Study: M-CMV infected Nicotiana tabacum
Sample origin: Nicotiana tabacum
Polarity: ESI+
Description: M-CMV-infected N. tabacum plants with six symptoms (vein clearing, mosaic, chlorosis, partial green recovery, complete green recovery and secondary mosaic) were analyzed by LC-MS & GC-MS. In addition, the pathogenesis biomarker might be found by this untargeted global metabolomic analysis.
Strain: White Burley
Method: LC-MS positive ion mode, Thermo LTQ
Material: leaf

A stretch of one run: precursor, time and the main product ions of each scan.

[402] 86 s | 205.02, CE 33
strong (>30%): 186.07 187.08 187.98
medium (5-30%): 169.04 170.07
weak (<5%): 149.10 174.24

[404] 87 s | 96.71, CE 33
strong (>30%): 96.87
weak (<5%): 55.01 68.96

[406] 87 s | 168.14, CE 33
strong (>30%): 125.91 151.08
medium (5-30%): 134.87 150.23 152.02
weak (<5%): 121.05 121.98 127.06 139.04 139.99 149.06 167.99

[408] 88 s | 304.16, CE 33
strong (>30%): 286.88
medium (5-30%): 199.08 285.61
weak (<5%): 147.99

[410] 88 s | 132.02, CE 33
strong (>30%): 85.95
medium (5-30%): 131.96

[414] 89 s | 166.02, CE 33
strong (>30%): 148.87
medium (5-30%): 132.81
weak (<5%): 134.10

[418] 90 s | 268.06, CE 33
strong (>30%): 136.00
weak (<5%): 88.90 250.88

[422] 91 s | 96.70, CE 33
strong (>30%): 96.83
weak (<5%): 54.99 68.82

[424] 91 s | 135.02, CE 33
strong (>30%): 88.91
weak (<5%): 135.04

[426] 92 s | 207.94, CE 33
strong (>30%): 89.02 135.15 189.11
medium (5-30%): 123.02 133.00 134.12 146.00 146.95 148.33 149.03 149.91 150.95 161.06 162.09 175.07 176.08 177.23 178.96 181.01 190.16 191.07 193.03
weak (<5%): 104.87 118.97 124.95 131.05 132.07 137.04 158.08 163.15 165.17 166.09 166.98 171.61 179.94 192.20

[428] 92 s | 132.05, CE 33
strong (>30%): 85.85
weak (<5%): 131.99

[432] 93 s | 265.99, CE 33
strong (>30%): 176.01 189.95 234.07
medium (5-30%): 131.93 135.02 219.08 220.02 232.76 247.26 248.01 249.05 250.37 251.08 252.12 257.87
weak (<5%): 82.88 139.02 160.85 186.96 187.73 193.89 209.28 216.06 220.98 221.80 237.02 243.93 257.08

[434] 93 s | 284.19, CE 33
strong (>30%): 151.99
weak (<5%): 135.09

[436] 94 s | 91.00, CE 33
strong (>30%): 89.93
medium (5-30%): 90.91

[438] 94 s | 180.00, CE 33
strong (>30%): 163.04
medium (5-30%): 131.98 133.05 134.01 160.98 162.26
weak (<5%): 135.08 146.83 147.99 150.94

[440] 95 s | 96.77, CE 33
strong (>30%): 96.98
weak (<5%): 54.93

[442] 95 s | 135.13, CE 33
strong (>30%): 88.88
medium (5-30%): 135.11

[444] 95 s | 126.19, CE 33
strong (>30%): 108.91
medium (5-30%): 125.95

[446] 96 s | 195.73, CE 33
strong (>30%): 163.86
medium (5-30%): 162.90 177.10 178.07
weak (<5%): 179.05 181.98

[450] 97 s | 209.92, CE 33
strong (>30%): 177.94 192.80
medium (5-30%): 175.15
weak (<5%): 191.15 195.65

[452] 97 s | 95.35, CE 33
strong (>30%): 93.88 94.80 95.83

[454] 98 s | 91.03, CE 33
strong (>30%): 89.96 90.90

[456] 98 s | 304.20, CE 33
strong (>30%): 286.80
medium (5-30%): 199.05
weak (<5%): 285.28

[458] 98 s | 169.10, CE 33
strong (>30%): 152.02
medium (5-30%): 123.03
weak (<5%): 141.02 151.08

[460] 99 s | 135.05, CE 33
strong (>30%): 88.94
medium (5-30%): 134.92

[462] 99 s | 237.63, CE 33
strong (>30%): 185.07 213.02
medium (5-30%): 71.88 130.03 147.07 186.08 214.08 228.58
weak (<5%): 84.03 129.05 219.38 226.31

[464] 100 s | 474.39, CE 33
strong (>30%): 262.16
medium (5-30%): 147.04 209.10 213.10 226.18 244.09 245.14 263.29 328.20 375.32 439.55 456.31
weak (<5%): 185.04 227.23 376.34 457.39

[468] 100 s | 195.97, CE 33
strong (>30%): 163.87
medium (5-30%): 163.12 177.00 177.98
weak (<5%): 179.02 181.78

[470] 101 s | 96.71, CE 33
strong (>30%): 96.85
weak (<5%): 54.97 68.02 68.89

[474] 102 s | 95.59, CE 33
strong (>30%): 94.89 95.83

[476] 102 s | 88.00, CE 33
strong (>30%): 87.87
weak (<5%): 71.04

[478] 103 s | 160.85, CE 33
strong (>30%): 87.99 144.10
medium (5-30%): 105.93 106.82 131.91 141.95 142.96 160.95
weak (<5%): 86.85 113.92 118.09 127.98 128.94 130.11 133.00 146.05

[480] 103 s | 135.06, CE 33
strong (>30%): 88.88
medium (5-30%): 135.03

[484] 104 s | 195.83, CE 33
strong (>30%): 163.85
medium (5-30%): 162.89 178.07
weak (<5%): 89.02 150.06 168.00 177.12 179.18 181.62

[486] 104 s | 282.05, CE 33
strong (>30%): 229.08 246.84
medium (5-30%): 84.98 135.99 162.92 211.26 228.44
weak (<5%): 144.81 179.93 206.83 210.65 264.06 265.00

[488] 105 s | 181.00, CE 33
strong (>30%): 133.07 134.08 163.06
medium (5-30%): 135.04 148.90 162.01
weak (<5%): 132.12 160.91 164.15

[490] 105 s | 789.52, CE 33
strong (>30%): 627.50 706.53 707.57 732.58 733.63
medium (5-30%): 285.37 447.49 628.58 746.49 747.62 758.63 771.71
weak (<5%): 219.16 267.21 391.40 609.73 610.45 720.89 759.65 760.64 772.67

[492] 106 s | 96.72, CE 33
strong (>30%): 96.88
weak (<5%): 54.98 68.93

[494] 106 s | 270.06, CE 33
strong (>30%): 253.02

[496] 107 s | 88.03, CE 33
strong (>30%): 87.95
weak (<5%): 71.07
